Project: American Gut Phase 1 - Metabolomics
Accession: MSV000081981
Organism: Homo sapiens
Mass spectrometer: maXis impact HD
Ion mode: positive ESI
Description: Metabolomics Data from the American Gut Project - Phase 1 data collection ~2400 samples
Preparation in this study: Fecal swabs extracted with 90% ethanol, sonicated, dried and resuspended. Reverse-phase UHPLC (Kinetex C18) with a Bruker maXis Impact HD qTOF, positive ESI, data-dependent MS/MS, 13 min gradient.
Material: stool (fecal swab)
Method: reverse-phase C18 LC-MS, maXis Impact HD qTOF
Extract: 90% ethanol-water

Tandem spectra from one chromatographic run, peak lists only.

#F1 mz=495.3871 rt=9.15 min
{"peak_list": [[87.043, 5], [98.119, 6], [98.983, 100], [99.989, 7], [113.129, 7], [135.025, 5], [157.125, 7], [169.066, 5], [169.199, 7], [256.263, 5], [265.163, 5], [267.173, 8], [333.225, 5], [435.366, 29], [436.365, 7], [454.348, 7], [457.339, 13], [493.382, 6]]}

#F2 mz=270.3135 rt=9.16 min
{"peak_list": [[83.083, 6], [85.102, 6], [125.131, 3], [148.090, 6], [270.313, 100]]}

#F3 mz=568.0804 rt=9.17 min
{"peak_list": [[117.092, 7], [175.130, 3], [281.297, 10], [282.279, 89], [283.281, 22], [299.304, 11], [300.310, 6], [309.328, 14], [310.312, 100], [311.315, 19], [327.337, 15], [328.343, 8], [565.568, 88], [566.566, 39]]}

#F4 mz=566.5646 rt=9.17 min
{"peak_list": [[117.091, 9], [175.132, 6], [233.177, 3], [281.296, 16], [282.279, 87], [283.284, 17], [299.305, 22], [300.311, 3], [309.330, 19], [310.311, 100], [311.313, 18], [312.315, 3], [327.338, 26], [328.338, 6]]}

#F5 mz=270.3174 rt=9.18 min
{"peak_list": [[95.084, 5], [97.096, 6], [103.074, 5], [128.065, 6], [270.314, 100]]}

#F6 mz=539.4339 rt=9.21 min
{"peak_list": [[87.045, 14], [113.055, 9], [126.136, 8], [149.132, 10], [164.899, 9], [171.071, 8], [199.909, 8], [254.247, 10], [282.278, 80], [283.040, 9], [283.284, 9], [297.087, 10], [299.063, 12], [299.328, 8], [536.580, 15], [537.534, 100], [537.588, 8], [539.432, 68]]}

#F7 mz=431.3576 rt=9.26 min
{"peak_list": [[83.084, 4], [98.983, 100], [113.130, 5], [116.991, 5], [137.098, 3], [151.078, 6], [165.089, 18], [167.072, 20], [173.099, 5], [176.104, 4], [183.136, 3], [193.091, 7], [205.125, 4], [403.365, 3], [428.312, 5], [429.290, 7], [429.379, 9], [431.355, 36]]}

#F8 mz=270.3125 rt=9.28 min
{"peak_list": [[123.115, 6], [151.148, 5], [155.099, 6], [165.076, 6], [175.113, 5], [190.098, 5], [225.219, 4], [268.271, 4], [270.316, 100]]}

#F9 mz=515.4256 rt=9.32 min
{"peak_list": [[98.985, 12], [99.079, 13], [171.138, 13], [180.149, 11], [199.168, 19], [216.167, 13], [227.201, 100], [252.266, 13], [257.245, 12], [283.265, 13], [292.302, 12], [397.142, 18], [400.249, 12], [436.375, 11], [512.402, 11], [512.501, 15], [513.338, 15], [513.506, 13]]}

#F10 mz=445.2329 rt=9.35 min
{"peak_list": [[163.147, 21], [191.115, 20], [203.182, 24], [258.097, 29], [265.190, 25], [269.175, 23], [283.150, 25], [291.231, 26], [343.167, 17], [346.205, 21], [359.035, 16], [399.238, 32], [426.022, 32], [442.357, 18], [443.334, 100]]}

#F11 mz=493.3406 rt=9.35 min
{"peak_list": [[97.097, 6], [98.984, 100], [132.986, 3], [133.087, 3], [133.103, 4], [157.110, 5], [166.091, 4], [174.979, 4], [185.154, 4], [211.146, 4], [264.272, 4], [267.180, 8], [435.356, 28], [436.352, 3], [450.845, 3], [453.327, 4], [457.442, 3], [472.819, 5]]}

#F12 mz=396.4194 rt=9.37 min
{"peak_list": [[87.042, 7], [140.073, 7], [172.171, 7], [229.235, 8], [394.213, 6], [396.423, 100]]}

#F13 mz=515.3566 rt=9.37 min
{"peak_list": [[81.072, 6], [87.030, 7], [98.981, 8], [133.084, 8], [143.097, 9], [188.158, 9], [228.177, 9], [228.211, 9], [253.276, 8], [283.265, 7], [314.349, 8], [336.309, 11], [411.289, 8], [452.777, 9], [469.314, 11], [512.506, 8], [513.323, 8], [515.357, 100]]}

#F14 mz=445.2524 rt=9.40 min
{"peak_list": [[89.049, 26], [135.117, 62], [162.107, 16], [166.097, 22], [220.135, 25], [235.133, 17], [239.149, 27], [311.297, 16], [371.078, 16], [442.312, 45], [443.299, 85], [443.327, 100], [443.700, 24]]}

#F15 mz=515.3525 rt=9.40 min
{"peak_list": [[80.054, 7], [84.044, 7], [98.984, 17], [191.899, 7], [194.085, 10], [208.916, 6], [225.226, 9], [256.268, 7], [267.175, 5], [283.253, 6], [311.299, 8], [333.214, 8], [343.090, 5], [362.303, 6], [453.358, 6], [498.335, 10], [512.499, 9], [515.358, 100]]}

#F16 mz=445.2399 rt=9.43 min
{"peak_list": [[98.984, 7], [147.113, 11], [165.077, 8], [307.295, 5], [365.310, 5], [387.247, 5], [399.239, 26], [400.235, 9], [430.344, 7], [438.242, 7], [443.307, 47], [443.338, 42], [445.243, 100]]}

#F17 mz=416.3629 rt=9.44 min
{"peak_list": [[91.063, 5], [119.084, 17], [121.074, 7], [150.069, 11], [151.076, 100], [152.083, 12], [163.075, 6], [164.078, 14], [177.089, 7], [191.108, 23], [205.125, 17], [205.162, 5], [206.124, 5], [213.167, 6], [282.137, 7], [414.288, 7], [414.344, 5], [416.366, 92]]}

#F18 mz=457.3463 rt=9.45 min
{"peak_list": [[83.084, 4], [120.962, 4], [177.124, 5], [183.214, 10], [221.146, 4], [251.234, 5], [259.204, 6], [261.215, 6], [283.265, 4], [311.179, 5], [353.219, 4], [395.181, 8], [455.339, 13], [457.341, 100]]}

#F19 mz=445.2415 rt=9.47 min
{"peak_list": [[121.061, 5], [121.099, 5], [123.059, 6], [140.084, 12], [147.064, 8], [191.184, 6], [222.088, 7], [265.174, 5], [277.071, 7], [357.183, 5], [394.747, 5], [443.313, 29], [443.371, 6], [445.239, 100]]}

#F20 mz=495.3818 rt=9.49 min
{"peak_list": [[98.983, 100], [99.105, 3], [116.995, 13], [125.035, 4], [203.130, 4], [247.214, 5], [267.173, 9], [268.167, 3], [279.175, 3], [435.358, 23], [436.362, 6], [439.341, 4], [457.342, 6], [458.357, 4], [492.669, 4], [493.221, 7], [493.541, 4]]}

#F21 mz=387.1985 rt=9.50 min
{"peak_list": [[133.080, 11], [209.011, 6], [266.255, 7], [339.339, 17], [341.197, 34], [371.227, 12], [385.254, 41], [385.297, 13], [385.355, 13], [387.200, 100]]}

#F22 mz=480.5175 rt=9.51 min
{"peak_list": [[98.984, 22], [100.987, 4], [111.125, 5], [116.108, 4], [227.198, 4], [228.233, 4], [251.176, 6], [256.268, 5], [283.183, 5], [283.263, 4], [311.134, 10], [435.361, 4], [436.722, 4], [464.470, 4], [465.386, 10], [477.279, 4], [478.231, 3], [480.517, 100]]}

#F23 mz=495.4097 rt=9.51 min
{"peak_list": [[85.100, 3], [98.984, 100], [119.092, 3], [133.079, 4], [177.106, 3], [263.122, 3], [267.172, 19], [282.284, 4], [373.892, 4], [435.358, 15], [436.365, 6], [457.331, 5], [493.226, 11]]}

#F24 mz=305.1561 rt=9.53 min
{"peak_list": [[121.013, 9], [262.831, 10], [278.881, 8], [303.123, 8], [305.156, 100]]}

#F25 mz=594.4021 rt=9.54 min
{"peak_list": [[87.042, 9], [117.088, 10], [133.080, 5], [148.018, 6], [195.807, 6], [206.142, 6], [227.200, 17], [228.204, 9], [233.175, 6], [255.232, 9], [310.310, 16], [396.334, 6], [567.918, 6], [582.893, 5], [591.417, 7], [591.927, 16], [592.437, 13], [594.402, 100]]}

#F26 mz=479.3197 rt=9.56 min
{"peak_list": [[87.043, 9], [98.984, 100], [104.035, 4], [109.104, 4], [116.995, 24], [124.933, 7], [228.229, 8], [267.170, 21], [268.185, 6], [282.282, 4], [283.175, 5], [329.134, 4], [429.116, 4], [435.358, 12], [436.361, 8], [476.302, 5], [477.317, 6], [479.323, 74]]}

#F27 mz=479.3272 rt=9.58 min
{"peak_list": [[98.984, 100], [116.993, 6], [124.939, 5], [241.108, 3], [256.268, 8], [267.131, 4], [267.172, 18], [313.147, 3], [417.286, 4], [435.355, 6], [436.368, 4], [465.385, 4], [476.306, 6], [479.325, 45]]}

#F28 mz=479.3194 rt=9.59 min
{"peak_list": [[87.045, 7], [95.091, 6], [98.983, 100], [116.996, 7], [147.103, 4], [228.232, 5], [249.156, 4], [267.173, 30], [268.173, 8], [311.142, 12], [357.917, 5], [416.403, 4], [432.367, 5], [435.359, 22], [440.360, 5], [476.376, 4], [477.268, 4], [479.325, 68]]}

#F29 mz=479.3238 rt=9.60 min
{"peak_list": [[80.970, 4], [85.106, 9], [89.059, 7], [98.983, 100], [124.936, 11], [177.108, 8], [204.073, 5], [267.171, 11], [285.173, 8], [285.302, 11], [311.133, 10], [325.145, 6], [334.239, 4], [435.367, 14], [436.362, 6], [436.436, 5], [437.356, 4], [479.323, 86]]}

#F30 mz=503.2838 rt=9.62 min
{"peak_list": [[176.149, 4], [182.915, 8], [266.149, 4], [303.142, 6], [339.291, 8], [357.184, 4], [399.231, 16], [400.222, 5], [437.206, 8], [457.289, 5], [483.426, 6], [501.258, 8], [501.343, 12], [501.382, 6], [501.445, 7], [503.283, 100]]}

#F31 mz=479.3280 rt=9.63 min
{"peak_list": [[80.972, 3], [98.984, 100], [116.997, 14], [142.954, 5], [203.124, 4], [207.098, 3], [262.870, 4], [267.113, 4], [267.172, 10], [268.181, 4], [364.168, 3], [411.010, 3], [412.991, 5], [435.368, 5], [476.428, 3], [477.300, 5], [479.322, 58]]}

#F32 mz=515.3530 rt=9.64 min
{"peak_list": [[98.983, 20], [166.924, 4], [176.965, 5], [190.087, 6], [256.263, 13], [267.169, 5], [268.179, 6], [284.262, 4], [413.208, 4], [480.214, 4], [496.456, 4], [512.299, 5], [512.388, 6], [512.510, 3], [513.374, 7], [513.451, 7], [513.498, 5], [515.353, 100]]}

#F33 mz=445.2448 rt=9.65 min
{"peak_list": [[81.068, 5], [140.041, 4], [159.031, 5], [259.113, 4], [277.217, 5], [353.239, 7], [370.124, 4], [371.235, 5], [397.049, 7], [399.237, 24], [400.877, 8], [404.162, 5], [404.983, 7], [442.277, 5], [443.221, 4], [443.296, 38], [443.337, 25], [445.243, 100]]}

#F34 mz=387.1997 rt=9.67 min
{"peak_list": [[132.084, 8], [133.085, 9], [158.999, 10], [221.119, 7], [284.162, 7], [321.060, 5], [341.192, 18], [342.208, 7], [371.224, 8], [385.176, 10], [385.246, 31], [385.295, 24], [387.200, 100]]}

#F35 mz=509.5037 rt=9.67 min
{"peak_list": [[157.118, 9], [195.163, 10], [199.171, 10], [226.219, 12], [253.262, 22], [254.216, 9], [254.247, 43], [256.262, 8], [264.237, 10], [271.284, 9], [282.281, 62], [283.281, 20], [299.320, 9], [313.161, 9], [337.249, 17], [435.371, 10], [507.327, 31], [509.509, 100]]}

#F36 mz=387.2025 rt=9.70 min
{"peak_list": [[80.947, 3], [161.137, 6], [205.190, 3], [215.126, 3], [347.009, 6], [371.243, 6], [385.172, 4], [385.218, 9], [385.258, 11], [387.198, 100]]}

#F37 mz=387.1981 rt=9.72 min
{"peak_list": [[107.079, 6], [155.109, 9], [283.157, 7], [329.152, 5], [339.336, 8], [341.182, 9], [368.390, 5], [371.216, 11], [385.170, 8], [385.256, 34], [385.346, 6], [387.202, 100]]}

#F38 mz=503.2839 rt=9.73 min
{"peak_list": [[216.173, 8], [241.108, 11], [291.225, 7], [305.075, 9], [359.121, 6], [361.128, 6], [367.168, 6], [387.114, 6], [399.229, 8], [433.920, 11], [443.263, 7], [457.285, 6], [462.053, 6], [500.440, 8], [501.285, 11], [501.324, 15], [501.380, 16], [503.286, 100]]}

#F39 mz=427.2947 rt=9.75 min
{"peak_list": [[192.023, 42], [309.242, 100], [310.312, 87], [381.185, 63], [425.264, 74]]}

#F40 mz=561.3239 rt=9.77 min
{"peak_list": [[124.083, 4], [190.903, 3], [227.196, 9], [261.170, 3], [261.258, 3], [282.293, 4], [283.291, 6], [299.309, 3], [309.324, 3], [310.305, 4], [343.176, 4], [391.928, 3], [487.349, 6], [516.552, 3], [538.357, 4], [559.379, 79], [559.516, 16], [561.326, 100]]}

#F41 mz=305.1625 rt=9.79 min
{"peak_list": [[80.946, 43], [113.049, 51], [164.071, 81], [212.240, 100], [261.243, 65], [285.296, 78], [303.138, 78]]}

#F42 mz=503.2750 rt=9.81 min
{"peak_list": [[155.142, 44], [208.103, 32], [224.804, 29], [312.051, 23], [342.197, 35], [400.236, 26], [457.285, 54], [462.980, 39], [500.337, 29], [501.300, 100], [501.339, 83]]}

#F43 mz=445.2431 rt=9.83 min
{"peak_list": [[143.047, 5], [183.062, 4], [204.128, 6], [342.170, 4], [367.282, 3], [399.241, 11], [400.238, 6], [404.968, 4], [425.321, 5], [443.243, 4], [443.295, 16], [443.344, 21], [445.240, 100]]}

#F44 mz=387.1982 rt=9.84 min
{"peak_list": [[89.061, 6], [133.085, 6], [202.085, 7], [221.077, 5], [281.101, 8], [283.156, 7], [317.165, 6], [341.199, 5], [371.235, 7], [385.255, 26], [385.293, 21], [385.341, 11], [387.201, 100]]}

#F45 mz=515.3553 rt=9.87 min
{"peak_list": [[88.077, 6], [168.094, 4], [194.067, 7], [340.289, 5], [382.217, 6], [451.985, 6], [462.243, 4], [472.015, 6], [512.483, 9], [513.349, 6], [513.391, 6], [515.352, 100]]}

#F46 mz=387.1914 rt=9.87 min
{"peak_list": [[87.042, 37], [89.060, 43], [148.121, 46], [149.131, 30], [253.251, 25], [329.125, 49], [341.189, 100], [371.227, 28], [385.258, 91], [385.292, 88]]}

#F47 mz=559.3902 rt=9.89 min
{"peak_list": [[87.043, 78], [117.093, 48], [139.073, 49], [174.115, 42], [180.103, 42], [232.130, 57], [288.892, 37], [310.309, 42], [388.131, 38], [393.317, 51], [403.888, 43], [419.663, 55], [459.290, 43], [479.339, 46], [513.377, 57], [515.317, 89], [556.374, 46], [557.372, 100]]}

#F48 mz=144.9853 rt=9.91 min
{"peak_list": [[121.966, 100], [123.890, 5], [131.960, 22]]}

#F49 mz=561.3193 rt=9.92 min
{"peak_list": [[196.060, 5], [263.730, 5], [264.268, 10], [282.281, 9], [283.289, 7], [310.305, 10], [327.329, 8], [335.139, 6], [366.336, 7], [396.204, 4], [457.302, 8], [515.324, 12], [524.321, 5], [542.183, 4], [544.683, 5], [559.387, 73], [559.528, 13], [561.323, 100]]}

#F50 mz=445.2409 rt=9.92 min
{"peak_list": [[107.082, 3], [119.080, 5], [144.105, 4], [171.011, 3], [231.094, 4], [327.199, 4], [341.193, 6], [399.239, 15], [443.248, 6], [443.295, 20], [443.336, 15], [445.242, 100]]}

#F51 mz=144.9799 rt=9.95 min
{"peak_list": [[108.942, 4], [121.966, 100], [123.967, 3], [131.961, 24], [144.980, 29]]}

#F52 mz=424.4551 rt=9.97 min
{"peak_list": [[81.068, 5], [89.056, 3], [90.974, 10], [107.083, 4], [163.147, 6], [187.038, 3], [229.240, 4], [256.282, 7], [258.963, 6], [284.294, 3], [303.236, 5], [312.315, 4], [377.324, 4], [378.342, 4], [422.213, 6], [422.347, 8], [424.451, 100]]}

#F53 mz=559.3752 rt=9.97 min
{"peak_list": [[81.029, 6], [87.045, 9], [90.975, 6], [99.027, 8], [99.080, 6], [145.087, 5], [256.126, 5], [280.182, 7], [319.213, 5], [473.278, 5], [497.938, 6], [515.322, 14], [516.318, 6], [541.392, 6], [556.393, 6], [557.376, 18], [557.455, 8], [559.380, 100]]}

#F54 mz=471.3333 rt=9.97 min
{"peak_list": [[158.955, 4], [229.150, 5], [304.987, 7], [332.959, 3], [363.793, 4], [427.266, 6], [468.197, 3], [469.241, 4], [469.313, 8], [471.332, 100]]}

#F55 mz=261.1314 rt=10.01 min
{"peak_list": [[90.977, 100], [179.107, 34], [201.194, 51], [230.876, 28]]}

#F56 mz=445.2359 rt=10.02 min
{"peak_list": [[107.960, 3], [184.891, 3], [193.925, 4], [203.105, 4], [341.204, 3], [379.340, 3], [399.232, 5], [400.243, 2], [405.225, 3], [443.297, 19], [443.334, 14], [445.241, 100]]}

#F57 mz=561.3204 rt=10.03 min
{"peak_list": [[129.058, 5], [224.171, 5], [264.269, 5], [282.276, 6], [341.203, 5], [353.367, 5], [457.275, 4], [507.328, 4], [537.344, 4], [544.557, 5], [546.528, 5], [547.352, 5], [558.428, 4], [559.296, 6], [559.379, 81], [559.453, 7], [559.518, 25], [561.324, 100]]}

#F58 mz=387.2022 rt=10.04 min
{"peak_list": [[80.944, 5], [82.943, 2], [90.977, 9], [219.029, 7], [332.128, 4], [339.350, 6], [341.197, 13], [341.246, 3], [385.252, 7], [385.316, 8], [387.198, 100]]}

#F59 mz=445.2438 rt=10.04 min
{"peak_list": [[139.075, 23], [147.119, 20], [161.078, 19], [221.136, 23], [297.213, 20], [399.232, 62], [417.257, 18], [429.191, 15], [443.238, 14], [443.300, 100]]}

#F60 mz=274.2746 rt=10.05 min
{"peak_list": [[184.113, 7], [255.227, 5], [257.268, 8], [274.271, 100]]}

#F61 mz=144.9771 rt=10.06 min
{"peak_list": [[118.955, 4], [121.965, 100], [123.965, 3], [131.962, 15], [144.980, 29]]}

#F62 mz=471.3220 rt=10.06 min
{"peak_list": [[133.089, 100], [150.137, 91], [197.115, 76], [206.896, 79], [251.126, 85], [274.173, 71], [386.978, 88], [423.335, 91], [469.390, 71]]}

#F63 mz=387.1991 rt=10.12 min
{"peak_list": [[135.121, 5], [182.093, 5], [216.914, 4], [304.975, 4], [341.194, 11], [368.350, 3], [368.376, 3], [384.958, 3], [385.191, 3], [385.254, 19], [387.200, 100]]}

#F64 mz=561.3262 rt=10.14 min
{"peak_list": [[87.042, 3], [171.118, 3], [231.814, 4], [299.146, 3], [310.305, 4], [331.315, 3], [469.565, 4], [515.313, 12], [516.323, 5], [559.385, 100], [559.514, 19], [561.328, 88]]}

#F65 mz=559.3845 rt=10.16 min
{"peak_list": [[87.041, 7], [90.974, 7], [133.089, 11], [145.086, 8], [186.095, 7], [230.945, 5], [266.289, 5], [289.147, 7], [303.230, 7], [347.399, 7], [410.931, 6], [457.287, 5], [457.873, 9], [502.380, 7], [515.318, 14], [556.364, 9], [557.370, 11], [559.382, 100]]}

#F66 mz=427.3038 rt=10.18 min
{"peak_list": [[80.946, 3], [90.974, 4], [165.092, 5], [190.908, 7], [194.999, 4], [261.105, 5], [365.258, 7], [366.129, 4], [369.802, 5], [381.301, 5], [386.971, 4], [425.257, 4], [425.289, 10], [425.491, 4], [427.305, 100]]}

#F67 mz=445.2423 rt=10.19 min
{"peak_list": [[167.068, 5], [222.975, 4], [227.043, 4], [342.195, 4], [357.180, 4], [359.032, 4], [399.242, 11], [400.242, 6], [428.190, 6], [438.847, 4], [441.991, 4], [443.297, 13], [443.337, 15], [445.239, 100]]}

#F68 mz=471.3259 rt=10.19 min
{"peak_list": [[90.975, 100], [233.111, 93], [301.061, 85], [353.144, 89], [386.968, 93], [430.990, 67], [468.259, 67], [468.390, 85], [469.180, 85], [469.320, 78]]}

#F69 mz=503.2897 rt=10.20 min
{"peak_list": [[221.146, 7], [343.187, 4], [351.130, 5], [353.229, 9], [353.296, 6], [399.233, 4], [435.189, 5], [452.236, 4], [457.281, 10], [458.278, 10], [459.271, 6], [480.318, 5], [500.351, 6], [500.445, 5], [500.995, 4], [501.306, 6], [501.354, 5], [503.283, 100]]}

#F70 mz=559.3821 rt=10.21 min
{"peak_list": [[87.043, 8], [114.135, 6], [152.082, 8], [158.997, 6], [223.076, 6], [226.118, 7], [255.058, 7], [344.776, 6], [429.279, 5], [473.278, 5], [515.318, 23], [520.113, 8], [537.368, 6], [541.284, 6], [556.370, 8], [556.435, 12], [557.439, 6], [559.381, 100]]}

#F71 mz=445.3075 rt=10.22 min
{"peak_list": [[275.992, 23], [276.960, 29], [279.090, 25], [297.128, 20], [341.185, 18], [374.904, 17], [399.232, 17], [418.234, 16], [422.012, 15], [435.731, 17], [437.652, 14], [443.298, 100], [443.336, 100]]}

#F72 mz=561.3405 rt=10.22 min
{"peak_list": [[167.069, 6], [210.032, 6], [233.140, 7], [282.278, 8], [376.739, 5], [385.076, 7], [392.079, 6], [426.076, 7], [457.267, 6], [480.317, 5], [494.953, 6], [515.320, 24], [558.455, 5], [558.764, 6], [558.879, 6], [559.310, 6], [559.377, 100], [559.518, 23]]}

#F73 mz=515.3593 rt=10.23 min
{"peak_list": [[84.080, 3], [124.972, 5], [176.964, 5], [256.261, 7], [259.234, 4], [283.264, 6], [300.966, 3], [347.171, 4], [393.306, 4], [404.984, 3], [447.010, 4], [448.241, 3], [471.322, 3], [472.965, 4], [512.408, 5], [512.514, 5], [513.513, 4], [515.355, 100]]}

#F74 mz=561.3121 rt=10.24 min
{"peak_list": [[90.979, 4], [98.983, 4], [226.112, 3], [253.143, 4], [309.318, 4], [352.990, 6], [453.765, 4], [479.325, 4], [482.990, 4], [500.113, 5], [515.322, 10], [538.331, 4], [559.330, 7], [559.384, 100], [559.516, 15]]}
